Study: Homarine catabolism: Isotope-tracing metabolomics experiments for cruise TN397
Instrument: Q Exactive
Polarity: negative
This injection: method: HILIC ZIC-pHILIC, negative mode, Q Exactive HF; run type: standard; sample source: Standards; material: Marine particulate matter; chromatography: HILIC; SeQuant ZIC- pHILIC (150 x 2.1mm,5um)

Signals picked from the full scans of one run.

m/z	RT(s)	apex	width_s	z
226.9235	682	3.2e4	11	-
203.0557	683	3.5e5	11	-
320.0114	684	8.0e4	16	-
221.9993	684	7.2e4	35	-
307.0803	684	6.3e4	26	-
200.0568	684	4.2e4	12	-
172.0066	684	3.7e4	15	-
84.0443	684	3.6e4	7	-
102.0549	685	3.2e5	24	-
245.0867	685	1.4e5	22	-
268.0517	685	3.7e4	7	-
128.0343	686	2.4e5	23	-
115.0390	686	2.0e5	17	-
199.1700	687	3.8e4	7	-
256.2362	687	3.5e4	9	-
61.0271	688	1.1e5	16	-
162.0778	688	6.7e4	45	-
141.0547	688	4.8e4	10	-
152.5338	688	4.6e4	7	-
116.0341	688	4.4e4	12	-
129.0547	688	5.9e4	70	-
228.0696	688	4.1e4	4	-
215.0095	688	4.0e4	26	-
343.0637	689	1.2e5	23	-
185.0451	689	8.8e4	17	-
88.0392	690	4.7e5	5	-
267.0481	690	4.2e5	35	-
157.0113	690	5.2e4	10	-
269.0440	690	5.1e4	18	-
115.0138	690	3.8e4	8	-
97.0648	691	9.5e4	13	-
226.0486	691	5.5e4	13	-
94.0400	691	3.7e4	17	-
256.0956	692	1.7e5	11	-
78.9579	692	1.5e5	16	-
140.0456	692	5.8e4	30	-
115.0502	692	4.8e4	10	-
76.0028	693	1.7e5	5	-
214.0806	693	1.0e5	15	-
73.0157	693	5.7e4	15	-
150.0300	693	5.1e4	5	-
115.0031	693	4.8e4	9	-
185.0827	693	4.8e4	16	-
123.9680	693	3.1e4	5	-
91.0389	694	4.8e4	16	-
152.9950	694	4.0e4	9	-
170.0416	696	6.2e4	9	-
92.0324	696	6.1e4	6	-
183.0670	696	4.8e4	11	-
197.0216	697	1.6e5	13	-
93.0195	697	4.2e4	8	-
268.0515	698	5.5e4	8	-
211.9123	698	5.1e4	6	-
156.0560	698	3.8e4	10	-
184.0623	699	7.3e4	20	-
112.0142	699	4.6e4	43	-
142.0402	699	3.6e4	16	-
61.0359	699	9.1e4	24	-
116.0787	699	3.5e4	8	-
114.9330	700	3.6e4	11	-
76.0028	701	9.0e4	5	-
104.0243	701	6.0e4	13	-
73.0157	701	5.2e4	6	-
269.0440	705	4.3e4	6	-
134.0350	706	4.9e5	7	-
163.0617	706	4.7e5	4	-
122.0349	706	4.7e5	7	-
66.0085	706	4.5e5	5	-
146.0715	706	4.3e5	4	-
118.0400	706	3.9e5	4	-
171.0669	706	3.6e5	6	-
123.0553	706	3.5e5	32	-
159.0669	706	3.5e5	4	-
95.0239	706	3.5e5	6	-
147.0668	706	3.1e5	4	-
157.0511	706	2.9e5	8	-
108.0192	706	2.8e5	4	-
90.0086	706	2.8e5	4	-
111.0553	706	2.5e5	52	-
175.0617	706	2.5e5	8	-
135.0667	706	2.4e5	5	-
138.0664	706	2.2e5	5	-
177.0777	706	1.8e5	4	-
179.0569	706	1.8e5	9	-
149.0459	706	1.7e5	4	-
125.0346	706	1.6e5	8	-
172.0621	706	1.6e5	6	-
189.0777	706	1.5e5	8	-
84.0192	706	1.5e5	8	-
135.0554	706	1.2e5	33	-
202.0730	706	1.1e5	6	-
133.0398	706	1.1e5	16	-
151.0618	706	1.1e5	5	-
138.0300	706	1.0e5	18	-
165.0775	706	9.7e4	31	-
137.0460	706	9.3e4	9	-
164.0823	706	8.0e4	12	-
185.0825	706	7.8e4	9	-
201.0778	706	7.8e4	15	-
166.0615	706	7.1e4	18	-
